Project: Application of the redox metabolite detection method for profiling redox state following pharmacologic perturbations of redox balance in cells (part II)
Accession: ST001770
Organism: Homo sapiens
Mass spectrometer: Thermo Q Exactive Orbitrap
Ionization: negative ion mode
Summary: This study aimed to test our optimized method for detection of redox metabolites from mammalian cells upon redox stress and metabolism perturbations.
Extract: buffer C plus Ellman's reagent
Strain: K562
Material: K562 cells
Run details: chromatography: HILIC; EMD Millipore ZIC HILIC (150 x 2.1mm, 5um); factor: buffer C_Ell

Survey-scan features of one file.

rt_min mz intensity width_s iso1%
8.24 359.066 9.0e4 9 -
8.24 72.999 8.8e4 11 -
8.24 369.050 8.6e4 8 -
8.24 244.011 8.1e4 6 -
8.24 640.995 7.9e4 9 -
8.24 371.137 7.4e4 6 -
8.24 673.947 7.0e4 11 43
8.24 681.958 6.5e4 9 33
8.24 496.992 6.3e4 12 -
8.24 342.981 5.9e4 6 -
8.26 660.980 1.3e5 12 16
8.26 414.969 9.7e4 17 -
8.28 678.958 8.4e5 19 -
8.28 96.970 7.9e5 6 -
8.28 123.999 7.4e5 17 -
8.28 317.011 5.7e5 15 -
8.28 80.965 3.2e5 121 -
8.28 198.986 3.1e5 19 -
8.28 70.557 2.7e5 11 -
8.28 317.016 1.9e5 9 -
8.28 125.007 1.9e5 15 -
8.28 70.556 1.7e5 17 -
8.28 79.249 1.4e5 15 -
8.28 447.018 1.3e5 15 -
8.28 379.016 1.2e5 22 -
8.28 399.096 1.1e5 16 -
8.28 507.056 1.0e5 9 -
8.28 351.003 9.4e4 11 -
8.28 70.668 7.9e4 9 -
8.28 356.972 7.9e4 9 -
8.28 316.843 7.8e4 9 -
8.28 368.056 7.2e4 19 -
8.28 317.144 7.1e4 11 -
8.28 548.979 7.0e4 9 -
8.28 533.083 6.3e4 9 -
8.30 230.962 1.1e5 14 -
8.32 98.967 7.6e5 6 -
8.32 317.007 5.2e5 15 -
8.32 78.919 4.6e5 11 -
8.32 316.976 3.7e5 14 -
8.32 639.000 3.2e5 11 -
8.32 151.994 2.6e5 17 -
8.32 396.918 2.4e5 10 -
8.32 262.996 1.7e5 16 -
8.32 260.998 1.6e5 15 -
8.32 353.054 1.3e5 16 -
8.32 275.013 8.1e4 9 -
8.32 310.998 5.8e4 9 -
8.33 672.941 1.9e5 15 -
8.33 322.994 1.1e5 18 -
8.33 382.089 6.1e4 13 -
8.35 507.003 9.4e5 18 24
8.35 509.019 7.5e5 17 23
8.35 547.976 2.5e5 16 -
8.35 398.916 2.2e5 12 -
8.35 320.984 2.1e5 12 -
8.35 187.965 2.0e5 15 -
8.35 680.954 2.0e5 18 -
8.35 528.079 1.6e5 19 -
8.35 694.928 1.4e5 16 -
8.35 465.029 1.2e5 16 -
8.35 252.936 8.9e4 6 -
8.35 229.002 8.7e4 6 -
8.35 371.067 8.7e4 17 -
8.35 527.029 8.7e4 17 -
8.35 497.018 8.2e4 6 -
8.35 136.892 7.8e4 9 -
8.35 374.938 7.8e4 11 -
8.35 397.009 7.5e4 11 -
8.35 296.983 6.6e4 6 -
8.35 294.983 6.6e4 6 -
8.35 344.110 6.4e4 9 -
8.35 624.230 6.3e4 11 -
8.39 197.808 5.7e5 28 -
8.39 309.047 5.4e5 8 -
8.39 160.842 5.3e5 17 -
8.39 195.811 5.2e5 28 -
8.39 132.868 3.9e5 19 -
8.39 381.032 3.7e5 13 20
8.39 134.895 3.4e5 21 -
8.39 224.941 3.3e5 5 -
8.39 226.939 3.3e5 6 -
8.39 381.085 3.1e5 21 -
8.39 281.052 2.6e5 8 -
8.39 290.955 2.1e5 8 -
8.39 134.865 1.9e5 11 -
8.39 288.957 1.5e5 13 -
8.39 422.004 1.3e5 13 -
8.39 396.096 1.3e5 6 -
8.39 154.015 1.2e5 13 -
8.39 366.971 1.2e5 19 -
8.39 593.942 1.1e5 19 42
8.39 365.037 1.1e5 6 -
8.39 269.962 1.1e5 9 -
8.39 462.005 9.3e4 9 -
8.39 254.933 9.1e4 11 -
8.39 320.092 8.7e4 11 -
8.39 114.031 8.5e4 9 -
8.39 357.058 8.4e4 6 -
8.39 220.049 8.2e4 9 -
8.39 365.054 7.5e4 6 -
8.39 409.044 7.3e4 6 -
8.39 399.042 7.1e4 6 -
8.39 403.094 7.0e4 9 -
8.39 350.054 6.9e4 6 -
8.39 347.026 6.7e4 9 -
8.39 316.068 6.7e4 13 -
8.39 419.069 6.4e4 6 -
8.39 223.028 6.3e4 9 -
8.39 425.004 5.9e4 6 -
8.39 403.994 5.8e4 6 -
8.39 284.125 5.8e4 13 -
8.41 319.031 2.3e5 6 -
8.42 145.020 7.5e5 9 -
8.42 337.042 5.2e5 8 -
8.42 162.839 4.7e5 19 -
8.42 396.932 3.0e5 14 5
8.42 291.036 2.8e5 7 -
8.42 578.950 1.5e5 12 14
8.42 354.947 1.4e5 5 -
8.42 384.051 1.2e5 8 -
8.42 322.083 1.2e5 6 -
8.42 551.997 1.1e5 6 -
8.42 357.068 1.0e5 9 -
8.42 271.960 9.0e4 6 -
8.42 245.126 8.4e4 14 -
8.42 350.078 7.8e4 6 -
8.42 372.013 6.8e4 4 -
8.42 391.033 6.7e4 9 -
8.42 552.982 6.5e4 9 -
8.42 271.023 6.0e4 9 -
8.42 249.025 5.9e4 6 -
8.42 336.328 5.9e4 6 -
8.42 277.144 5.8e4 6 -
8.42 249.150 5.8e4 6 -
8.44 229.012 1.0e5 6 -
8.44 370.015 8.3e4 6 -
8.44 419.989 7.5e4 21 -
8.46 214.997 7.2e5 13 -
8.46 80.917 5.0e5 19 -
8.46 546.958 4.2e5 14 -
8.46 124.988 3.6e5 17 -
8.46 321.049 3.1e5 10 4
8.46 226.982 2.4e5 15 -
8.46 351.075 2.2e5 11 -
8.46 127.004 2.1e5 13 -
8.46 96.922 1.8e5 9 -
8.46 164.836 1.6e5 11 -
8.46 227.012 1.5e5 11 -
8.46 482.116 1.5e5 8 -
8.46 227.104 1.3e5 9 -
8.46 319.005 1.3e5 10 -
8.46 369.122 1.3e5 16 -
8.46 382.064 1.3e5 13 -
8.46 190.008 1.2e5 11 -
8.46 456.888 1.1e5 6 -
8.46 547.088 1.0e5 9 -
8.46 235.171 1.0e5 6 -
8.46 288.993 1.0e5 9 -
8.46 362.994 9.2e4 6 -
8.46 304.016 8.8e4 6 -
8.46 289.970 8.5e4 6 -
8.46 247.046 8.0e4 6 -
8.46 287.052 7.9e4 6 -
8.46 227.087 7.4e4 9 -
8.46 268.801 7.1e4 6 -
8.46 227.035 7.0e4 4 -
8.46 642.218 6.8e4 6 -
8.46 256.050 6.8e4 4 -
8.46 275.014 6.7e4 6 -
8.46 226.957 6.6e4 6 -
8.46 290.991 6.1e4 4 -
8.46 608.088 6.1e4 11 -
8.48 248.055 1.6e5 17 -
8.48 426.938 1.0e5 24 -
8.49 94.925 8.8e5 15 -
8.49 144.007 8.5e5 13 -
8.49 182.010 7.2e5 26 -
8.49 229.977 5.8e5 17 -
8.49 182.988 5.7e5 15 -
8.49 146.867 4.6e5 9 -
8.49 213.982 4.1e5 24 -
8.49 130.889 3.7e5 9 -
8.49 144.870 3.7e5 9 -
8.49 160.025 2.6e5 9 -
8.49 222.992 2.2e5 4 -
8.49 247.041 2.0e5 11 -
8.49 223.997 2.0e5 12 -
8.49 216.994 2.0e5 9 -
8.49 196.986 2.0e5 9 -
8.49 563.950 1.9e5 15 11
8.49 277.058 1.1e5 11 -
8.49 380.048 1.0e5 9 -
8.49 454.891 7.6e4 6 -
8.49 283.987 7.3e4 6 -
8.51 245.007 9.4e5 12 2
8.51 277.051 3.7e5 11 -
8.51 246.020 3.0e5 7 -
8.51 561.971 1.2e5 9 12
8.53 88.004 9.4e5 39 -
